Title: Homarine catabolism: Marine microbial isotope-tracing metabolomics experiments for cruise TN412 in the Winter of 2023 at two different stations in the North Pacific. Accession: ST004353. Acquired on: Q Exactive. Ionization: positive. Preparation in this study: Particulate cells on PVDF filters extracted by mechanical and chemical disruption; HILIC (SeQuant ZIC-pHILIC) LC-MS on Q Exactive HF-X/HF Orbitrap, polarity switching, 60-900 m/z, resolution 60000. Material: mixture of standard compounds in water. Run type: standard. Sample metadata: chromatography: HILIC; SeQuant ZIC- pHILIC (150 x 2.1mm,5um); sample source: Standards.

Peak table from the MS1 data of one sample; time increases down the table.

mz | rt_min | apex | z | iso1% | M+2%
100.040 | 2.30 | 7.0e4 | - | - | -
206.140 | 2.30 | 6.9e4 | - | - | -
69.045 | 2.30 | 6.6e4 | - | - | -
195.088 | 2.30 | 6.6e4 | - | - | -
244.118 | 2.30 | 5.8e4 | - | - | -
72.045 | 2.30 | 5.1e4 | - | - | -
171.154 | 2.30 | 5.0e4 | - | - | -
261.177 | 2.30 | 4.8e4 | - | - | -
228.123 | 2.30 | 4.7e4 | - | - | -
218.166 | 2.30 | 4.3e4 | - | - | -
141.113 | 2.30 | 3.9e4 | - | - | -
96.045 | 2.30 | 3.9e4 | - | - | -
68.050 | 2.30 | 3.6e4 | - | - | -
130.061 | 2.30 | 3.5e4 | - | - | -
80.948 | 2.30 | 3.4e4 | - | - | -
96.056 | 2.30 | 3.2e4 | - | - | -
93.045 | 2.30 | 3.2e4 | - | - | -
133.086 | 2.32 | 8.5e4 | - | - | -
119.090 | 2.32 | 6.9e4 | - | - | -
217.071 | 2.32 | 6.6e4 | - | - | -
306.101 | 2.32 | 5.3e4 | - | - | -
424.218 | 2.32 | 4.9e4 | - | - | -
60.065 | 2.32 | 4.4e4 | - | - | -
248.164 | 2.32 | 2.9e4 | - | - | -
142.086 | 2.33 | 1.3e5 | - | - | -
99.045 | 2.33 | 4.9e4 | - | - | -
329.280 | 2.33 | 3.7e4 | - | - | -
97.992 | 2.36 | 6.9e4 | - | - | -
118.123 | 2.36 | 2.8e4 | - | - | -
94.046 | 2.38 | 2.0e5 | - | - | -
225.207 | 2.38 | 1.3e5 | - | - | -
340.882 | 2.38 | 1.3e5 | - | - | -
122.007 | 2.38 | 7.3e4 | - | - | -
139.018 | 2.38 | 6.6e4 | - | - | -
235.081 | 2.38 | 6.5e4 | - | - | -
380.901 | 2.38 | 4.4e4 | - | - | -
225.037 | 2.38 | 4.0e4 | - | - | -
158.154 | 2.38 | 3.7e4 | - | - | -
339.004 | 2.38 | 3.1e4 | - | - | -
230.248 | 2.39 | 6.7e4 | - | - | -
141.051 | 2.39 | 6.6e4 | - | - | -
128.071 | 2.39 | 5.9e4 | - | - | -
486.865 | 2.39 | 4.1e4 | - | - | -
112.062 | 2.39 | 3.7e4 | - | - | -
114.128 | 2.39 | 3.6e4 | - | - | -
299.062 | 2.39 | 3.2e4 | - | - | -
199.181 | 2.39 | 3.1e4 | - | - | -
402.883 | 2.41 | 6.8e4 | - | - | -
215.077 | 2.41 | 4.4e4 | - | - | -
252.929 | 2.41 | 3.3e4 | - | - | -
424.865 | 2.41 | 3.3e4 | - | - | -
102.055 | 2.42 | 6.6e4 | - | - | -
82.014 | 2.42 | 5.2e4 | - | - | -
112.421 | 2.42 | 4.2e4 | - | - | -
152.047 | 2.42 | 2.8e4 | - | - | -
269.987 | 2.44 | 6.3e4 | - | - | -
94.546 | 2.44 | 3.6e4 | - | - | -
72.081 | 2.45 | 2.2e5 | - | - | -
215.164 | 2.45 | 3.7e4 | - | - | -
153.077 | 2.45 | 2.8e4 | - | - | -
116.082 | 2.45 | 2.7e4 | - | - | -
271.985 | 2.47 | 5.7e4 | - | - | -
446.847 | 2.47 | 4.6e4 | - | - | -
95.044 | 2.47 | 4.4e4 | - | - | -
526.884 | 2.47 | 3.4e4 | - | - | -
342.107 | 2.47 | 3.2e4 | - | - | -
301.096 | 2.47 | 2.9e4 | - | - | -
194.118 | 2.49 | 8.6e4 | - | - | -
208.939 | 2.49 | 3.0e4 | - | - | -
365.207 | 2.49 | 3.0e4 | - | - | -
127.073 | 2.50 | 5.6e4 | - | - | -
464.883 | 2.50 | 3.4e4 | - | - | -
112.051 | 2.50 | 3.3e4 | - | - | -
116.017 | 2.50 | 2.8e4 | - | - | -
223.046 | 2.52 | 1.3e5 | - | - | -
177.040 | 2.52 | 5.8e4 | - | - | -
313.143 | 2.52 | 2.7e4 | - | - | -
268.104 | 2.53 | 5.6e4 | - | - | -
102.128 | 2.53 | 3.3e4 | - | - | -
310.311 | 2.53 | 3.0e4 | - | - | -
119.082 | 2.55 | 9.5e4 | - | - | -
205.035 | 2.55 | 4.0e4 | - | - | -
112.421 | 2.55 | 3.7e4 | - | - | -
362.024 | 2.55 | 3.2e4 | - | - | -
216.988 | 2.56 | 6.1e4 | - | - | -
79.022 | 2.59 | 7.5e4 | - | - | -
105.045 | 2.61 | 4.2e4 | - | - | -
492.324 | 2.61 | 3.0e4 | - | - | -
570.848 | 2.61 | 2.7e4 | - | - | -
70.066 | 2.62 | 7.4e4 | - | - | -
166.046 | 2.62 | 2.7e4 | - | - | -
195.006 | 2.64 | 9.5e4 | - | - | -
112.421 | 2.64 | 4.0e4 | - | - | -
98.985 | 2.64 | 3.3e4 | - | - | -
101.035 | 2.64 | 3.1e4 | - | - | -
167.038 | 2.64 | 2.8e4 | - | - | -
340.268 | 2.65 | 3.9e4 | - | - | -
226.180 | 2.68 | 2.7e4 | - | - | -
82.538 | 2.70 | 5.7e4 | - | - | -
384.403 | 2.70 | 3.9e4 | - | - | -
400.916 | 2.70 | 2.9e4 | - | - | -
239.149 | 2.71 | 2.9e4 | - | - | -
74.061 | 2.73 | 2.4e5 | - | - | -
354.099 | 2.73 | 4.7e4 | - | - | -
213.931 | 2.73 | 3.1e4 | - | - | -
171.138 | 2.73 | 2.7e4 | - | - | -
164.136 | 2.73 | 2.7e4 | - | - | -
140.082 | 2.76 | 2.5e5 | - | - | -
137.082 | 2.76 | 1.8e5 | - | - | -
87.056 | 2.76 | 1.5e5 | - | - | -
136.087 | 2.76 | 1.1e5 | - | - | -
151.098 | 2.76 | 1.1e5 | - | - | -
154.098 | 2.76 | 1.1e5 | - | - | -
89.072 | 2.76 | 9.7e4 | - | - | -
167.093 | 2.76 | 8.2e4 | - | - | -
164.093 | 2.76 | 7.0e4 | - | - | -
126.066 | 2.76 | 6.5e4 | - | - | -
149.082 | 2.76 | 4.7e4 | - | - | -
138.103 | 2.76 | 4.5e4 | - | - | -
142.098 | 2.76 | 4.2e4 | - | - | -
115.087 | 2.76 | 4.1e4 | - | - | -
144.077 | 2.76 | 4.0e4 | - | - | -
96.056 | 2.76 | 3.6e4 | - | - | -
130.061 | 2.76 | 3.4e4 | - | - | -
139.087 | 2.76 | 3.1e4 | - | - | -
143.082 | 2.76 | 3.0e4 | - | - | -
88.051 | 2.76 | 2.8e4 | - | - | -
139.050 | 2.76 | 2.7e4 | - | - | -
241.004 | 2.78 | 2.7e4 | - | - | -
144.982 | 2.79 | 1.9e5 | - | - | -
362.093 | 2.79 | 3.9e4 | - | - | -
355.935 | 2.81 | 3.6e4 | - | - | -
455.026 | 2.81 | 3.3e4 | - | - | -
112.024 | 2.81 | 3.2e4 | - | - | -
150.027 | 2.81 | 3.0e4 | - | - | -
256.166 | 2.81 | 2.9e4 | - | - | -
424.264 | 2.81 | 2.9e4 | - | - | -
68.050 | 2.82 | 3.6e4 | - | - | -
436.343 | 2.82 | 3.4e4 | - | - | -
113.060 | 2.82 | 2.7e4 | - | - | -
274.937 | 2.84 | 2.9e4 | - | - | -
105.044 | 2.85 | 3.3e4 | - | - | -
103.087 | 2.88 | 1.7e5 | - | - | -
99.045 | 2.88 | 4.2e4 | - | - | -
126.092 | 2.88 | 3.5e4 | - | - | -
106.053 | 2.88 | 2.8e4 | - | - | -
239.148 | 2.90 | 2.6e4 | - | - | -
286.213 | 2.91 | 3.4e4 | - | - | -
215.164 | 2.91 | 2.7e4 | - | - | -
340.349 | 2.93 | 2.7e4 | - | - | -
265.080 | 2.96 | 1.2e5 | - | - | -
112.051 | 2.96 | 6.1e4 | - | - | -
288.065 | 2.96 | 4.7e4 | - | - | -
171.138 | 2.96 | 2.7e4 | - | - | -
96.081 | 2.97 | 7.0e4 | - | - | -
157.097 | 2.97 | 3.4e4 | - | - | -
327.054 | 2.99 | 1.2e5 | - | - | -
105.045 | 2.99 | 3.6e4 | - | - | -
95.044 | 2.99 | 3.0e4 | - | - | -
243.098 | 3.00 | 9.9e4 | - | - | -
81.034 | 3.00 | 4.1e4 | - | - | -
149.117 | 3.00 | 3.0e4 | - | - | -
112.175 | 3.02 | 5.4e4 | - | - | -
112.200 | 3.02 | 3.3e4 | - | - | -
342.107 | 3.02 | 2.8e4 | - | - | -
112.051 | 3.04 | 4.0e4 | - | - | -
149.027 | 3.04 | 2.7e4 | - | - | -
128.054 | 3.05 | 5.3e4 | - | - | -
112.421 | 3.05 | 4.1e4 | - | - | -
97.040 | 3.05 | 3.6e4 | - | - | -
211.052 | 3.05 | 2.7e4 | - | - | -
236.149 | 3.07 | 1.1e5 | - | - | -
239.149 | 3.07 | 3.0e4 | - | - | -
144.077 | 3.07 | 2.9e4 | - | - | -
393.026 | 3.08 | 4.1e4 | - | - | -
128.071 | 3.10 | 6.1e4 | - | - | -
310.311 | 3.10 | 2.9e4 | - | - | -
147.959 | 3.11 | 3.5e4 | - | - | -
215.088 | 3.11 | 3.1e4 | - | - | -
474.201 | 3.13 | 3.0e4 | - | - | -
141.114 | 3.13 | 2.8e4 | - | - | -
313.176 | 3.16 | 7.4e4 | - | - | -
369.135 | 3.16 | 3.2e4 | - | - | -
217.006 | 3.17 | 7.1e4 | - | - | -
250.051 | 3.17 | 3.4e4 | - | - | -
135.067 | 3.17 | 3.1e4 | - | - | -
131.070 | 3.17 | 2.8e4 | - | - | -
191.092 | 3.19 | 1.6e5 | - | - | -
235.056 | 3.19 | 1.1e5 | - | - | -
139.098 | 3.19 | 4.0e4 | - | - | -
96.045 | 3.19 | 3.2e4 | - | - | -
215.077 | 3.19 | 3.0e4 | - | - | -
139.123 | 3.19 | 2.9e4 | - | - | -
340.349 | 3.19 | 2.8e4 | - | - | -
318.028 | 3.19 | 2.7e4 | - | - | -
257.267 | 3.20 | 3.4e4 | - | - | -
312.040 | 3.20 | 2.8e4 | - | - | -
115.123 | 3.22 | 2.9e4 | - | - | -
343.296 | 3.23 | 3.2e4 | - | - | -
85.077 | 3.25 | 1.9e5 | - | - | -
189.011 | 3.25 | 4.5e4 | - | - | -
89.108 | 3.25 | 3.1e4 | - | - | -
313.143 | 3.25 | 2.9e4 | - | - | -
154.098 | 3.26 | 3.6e4 | - | - | -
117.103 | 3.26 | 2.9e4 | - | - | -
98.061 | 3.28 | 3.4e4 | - | - | -
84.045 | 3.29 | 4.9e4 | - | - | -
177.014 | 3.29 | 4.2e4 | - | - | -
446.847 | 3.29 | 3.6e4 | - | - | -
138.103 | 3.29 | 3.2e4 | - | - | -
102.034 | 3.29 | 2.8e4 | - | - | -
239.149 | 3.29 | 2.7e4 | - | - | -
153.077 | 3.31 | 1.7e5 | - | - | -
238.069 | 3.31 | 3.8e4 | - | - | -
180.138 | 3.32 | 5.4e4 | - | - | -
100.051 | 3.34 | 3.6e4 | - | - | -
115.095 | 3.34 | 3.3e4 | - | - | -
366.374 | 3.34 | 2.8e4 | - | - | -
255.022 | 3.35 | 7.0e4 | - | - | -
334.944 | 3.35 | 5.1e4 | - | - | -
204.087 | 3.35 | 2.8e4 | - | - | -
227.194 | 3.35 | 2.8e4 | - | - | -
219.048 | 3.35 | 2.7e4 | - | - | -
313.996 | 3.37 | 5.9e4 | - | - | -
383.218 | 3.37 | 4.9e4 | - | - | -
501.168 | 3.37 | 4.4e4 | - | - | -
164.136 | 3.37 | 4.0e4 | - | - | -
335.979 | 3.37 | 3.6e4 | - | - | -
223.097 | 3.37 | 3.4e4 | - | - | -
279.159 | 3.37 | 3.2e4 | - | - | -
141.114 | 3.37 | 3.1e4 | - | - | -
108.081 | 3.37 | 2.9e4 | - | - | -
359.888 | 3.37 | 2.9e4 | - | - | -
105.074 | 3.38 | 3.5e4 | - | - | -
217.089 | 3.38 | 3.5e4 | - | - | -
150.027 | 3.38 | 3.2e4 | - | - | -
112.087 | 3.40 | 1.1e5 | - | - | -
339.004 | 3.40 | 4.5e4 | - | - | -
72.045 | 3.40 | 2.7e4 | - | - | -
111.805 | 3.41 | 6.3e4 | - | - | -
112.421 | 3.41 | 5.4e4 | - | - | -
177.055 | 3.41 | 4.2e4 | - | - | -
111.092 | 3.41 | 4.0e4 | - | - | -
82.049 | 3.41 | 3.7e4 | - | - | -
362.093 | 3.43 | 6.0e4 | - | - | -
65.027 | 3.43 | 3.0e4 | - | - | -
212.074 | 3.45 | 7.7e4 | - | - | -
241.004 | 3.45 | 5.0e4 | - | - | -
312.041 | 3.45 | 4.0e4 | - | - | -
98.985 | 3.45 | 3.1e4 | - | - | -
529.137 | 3.46 | 5.4e4 | - | - | -
390.062 | 3.46 | 5.0e4 | - | - | -
111.067 | 3.46 | 4.2e4 | - | - | -
147.959 | 3.46 | 3.5e4 | - | - | -
135.102 | 3.46 | 3.3e4 | - | - | -
106.066 | 3.46 | 3.1e4 | - | - | -
251.985 | 3.48 | 5.8e4 | - | - | -
142.089 | 3.49 | 7.3e4 | - | - | -
105.045 | 3.49 | 5.1e4 | - | - | -
253.924 | 3.52 | 6.8e4 | - | - | -
94.074 | 3.52 | 2.9e4 | - | - | -
448.116 | 3.55 | 1.0e5 | - | - | -
122.007 | 3.55 | 5.8e4 | - | - | -
555.178 | 3.57 | 1.5e5 | - | - | -
198.185 | 3.57 | 5.5e4 | - | - | -
91.042 | 3.58 | 6.3e4 | - | - | -
112.175 | 3.61 | 7.5e4 | - | - | -
60.065 | 3.61 | 4.4e4 | - | - | -
217.089 | 3.63 | 3.5e4 | - | - | -
104.058 | 3.64 | 1.3e5 | - | - | -
77.039 | 3.64 | 7.0e4 | - | - | -
227.191 | 3.64 | 4.6e4 | - | - | -
212.074 | 3.66 | 7.7e4 | - | - | -
215.088 | 3.66 | 5.6e4 | - | - | -
217.107 | 3.66 | 5.6e4 | - | - | -
141.051 | 3.66 | 4.9e4 | - | - | -
527.209 | 3.67 | 2.3e5 | - | - | -
474.157 | 3.67 | 1.7e5 | - | - | -
95.050 | 3.67 | 1.2e5 | - | - | -
107.967 | 3.67 | 1.0e5 | - | - | -
319.896 | 3.67 | 8.4e4 | - | - | -
353.936 | 3.67 | 8.1e4 | - | - | -
230.248 | 3.67 | 6.7e4 | - | - | -
166.680 | 3.67 | 5.5e4 | - | - | -
158.154 | 3.67 | 3.7e4 | - | - | -
461.161 | 3.69 | 7.5e4 | - | - | -
101.060 | 3.69 | 4.5e4 | - | - | -
128.071 | 3.71 | 6.5e4 | - | - | -
165.568 | 3.71 | 6.0e4 | - | - | -
259.148 | 3.71 | 4.4e4 | - | - | -
228.232 | 3.71 | 4.0e4 | - | - | -
212.061 | 3.72 | 1.5e5 | - | - | -
383.218 | 3.72 | 7.7e4 | - | - | -
102.047 | 3.72 | 6.2e4 | - | - | -
112.050 | 3.72 | 5.7e4 | - | - | -
354.099 | 3.72 | 4.3e4 | - | - | -
166.235 | 3.74 | 7.9e4 | - | - | -
190.079 | 3.74 | 7.2e4 | - | - | -
528.211 | 3.74 | 6.7e4 | - | - | -
229.068 | 3.75 | 1.1e5 | - | - | -
144.081 | 3.75 | 9.4e4 | - | - | -
416.103 | 3.75 | 7.3e4 | - | - | -
137.082 | 3.77 | 1.6e5 | - | - | -
123.072 | 3.77 | 7.5e4 | - | - | -
128.082 | 3.77 | 7.0e4 | - | - | -
100.051 | 3.77 | 5.7e4 | - | - | -
96.081 | 3.78 | 1.0e5 | - | - | -
123.092 | 3.78 | 9.2e4 | - | - | -
313.996 | 3.78 | 5.9e4 | - | - | -
125.038 | 3.80 | 7.5e4 | - | - | -
166.975 | 3.83 | 6.5e4 | - | - | -
251.073 | 3.83 | 3.8e4 | - | - | -
547.148 | 3.84 | 2.1e5 | - | - | -
112.421 | 3.84 | 5.8e4 | - | - | -
255.117 | 3.84 | 5.4e4 | - | - | -
67.042 | 3.84 | 4.2e4 | - | - | -
112.051 | 3.86 | 7.0e4 | - | - | -
248.170 | 3.86 | 6.4e4 | - | - | -
100.040 | 3.86 | 3.4e4 | - | - | -
123.919 | 3.86 | 3.3e4 | - | - | -
274.091 | 3.89 | 2.5e5 | - | - | -
119.036 | 3.89 | 1.8e5 | - | - | -
82.538 | 3.89 | 6.0e4 | - | - | -
109.051 | 3.89 | 4.0e4 | - | - | -
428.276 | 3.89 | 3.8e4 | - | - | -
124.041 | 3.90 | 5.8e4 | - | - | -
75.100 | 3.90 | 5.7e4 | - | - | -
117.055 | 3.90 | 5.0e4 | - | - | -
213.094 | 3.90 | 4.4e4 | - | - | -
241.003 | 3.90 | 3.9e4 | - | - | -
95.025 | 3.92 | 1.1e5 | - | - | -
113.060 | 3.92 | 5.5e4 | - | - | -
101.060 | 3.92 | 5.4e4 | - | - | -
463.197 | 3.93 | 5.6e4 | - | - | -
129.957 | 3.93 | 5.5e4 | - | - | -
82.014 | 3.95 | 5.0e4 | - | - | -
338.056 | 3.95 | 3.9e4 | - | - | -
260.165 | 3.95 | 3.2e4 | - | - | -
137.059 | 3.97 | 2.4e5 | - | - | -
103.087 | 3.97 | 1.9e5 | - | - | -
102.067 | 3.97 | 1.9e5 | - | - | -
87.056 | 3.97 | 1.8e5 | - | - | -
113.071 | 3.97 | 1.6e5 | - | - | -
89.072 | 3.97 | 1.4e5 | - | - | -
117.066 | 3.97 | 1.3e5 | - | - | -
128.082 | 3.97 | 1.2e5 | - | - | -
139.098 | 3.97 | 8.4e4 | - | - | -
171.001 | 3.97 | 4.8e4 | - | - | -
108.056 | 3.97 | 4.7e4 | - | - | -
69.045 | 3.97 | 4.3e4 | - | - | -
65.027 | 3.97 | 3.2e4 | - | - | -
191.092 | 3.98 | 1.8e5 | - | - | -
236.149 | 3.98 | 7.5e4 | - | - | -
141.051 | 3.98 | 5.7e4 | - | - | -
473.198 | 4.00 | 1.7e5 | 1 | 27 | -
88.048 | 4.00 | 9.5e4 | - | - | -
159.065 | 4.00 | 7.1e4 | - | - | -
190.079 | 4.00 | 5.4e4 | - | - | -
186.944 | 4.00 | 5.1e4 | - | - | -
177.055 | 4.00 | 4.5e4 | - | - | -
502.090 | 4.01 | 2.6e5 | 1 | 11 | -
164.136 | 4.01 | 3.6e4 | - | - | -
244.264 | 4.01 | 3.2e4 | - | - | -
201.089 | 4.03 | 1.3e5 | - | - | -
115.076 | 4.03 | 4.9e4 | - | - | -
71.050 | 4.03 | 3.0e4 | - | - | -
91.030 | 4.04 | 9.3e4 | - | - | -
154.086 | 4.04 | 8.7e4 | - | - | -
97.089 | 4.04 | 5.3e4 | - | - | -
318.166 | 4.04 | 5.2e4 | - | - | -
126.092 | 4.06 | 9.7e4 | - | - | -
153.139 | 4.06 | 3.4e4 | - | - | -
239.148 | 4.07 | 2.9e4 | - | - | -
222.097 | 4.07 | 2.8e4 | - | - | -
176.092 | 4.09 | 1.6e5 | - | - | -
141.055 | 4.09 | 4.7e4 | - | - | -
216.095 | 4.09 | 3.5e4 | - | - | -
95.019 | 4.10 | 2.7e4 | - | - | -
138.103 | 4.12 | 5.4e4 | - | - | -
154.098 | 4.12 | 4.8e4 | - | - | -
115.087 | 4.12 | 3.8e4 | - | - | -
157.097 | 4.12 | 3.5e4 | - | - | -
109.102 | 4.12 | 3.5e4 | - | - | -
362.023 | 4.12 | 3.2e4 | - | - | -
151.087 | 4.12 | 2.8e4 | - | - | -
234.185 | 4.13 | 5.4e4 | - | - | -
82.538 | 4.13 | 4.9e4 | - | - | -
120.972 | 4.13 | 3.7e4 | - | - | -
355.934 | 4.13 | 3.2e4 | - | - | -
112.421 | 4.15 | 5.0e4 | - | - | -
380.875 | 4.15 | 4.5e4 | - | - | -
362.093 | 4.15 | 4.2e4 | - | - | -
204.123 | 4.15 | 3.0e4 | - | - | -
116.071 | 4.18 | 5.0e4 | - | - | -
147.959 | 4.18 | 3.4e4 | - | - | -
141.114 | 4.18 | 3.2e4 | - | - | -
131.118 | 4.18 | 2.9e4 | - | - | -
228.123 | 4.19 | 3.8e4 | - | - | -
150.078 | 4.19 | 2.9e4 | - | - | -
112.421 | 4.21 | 4.7e4 | - | - | -
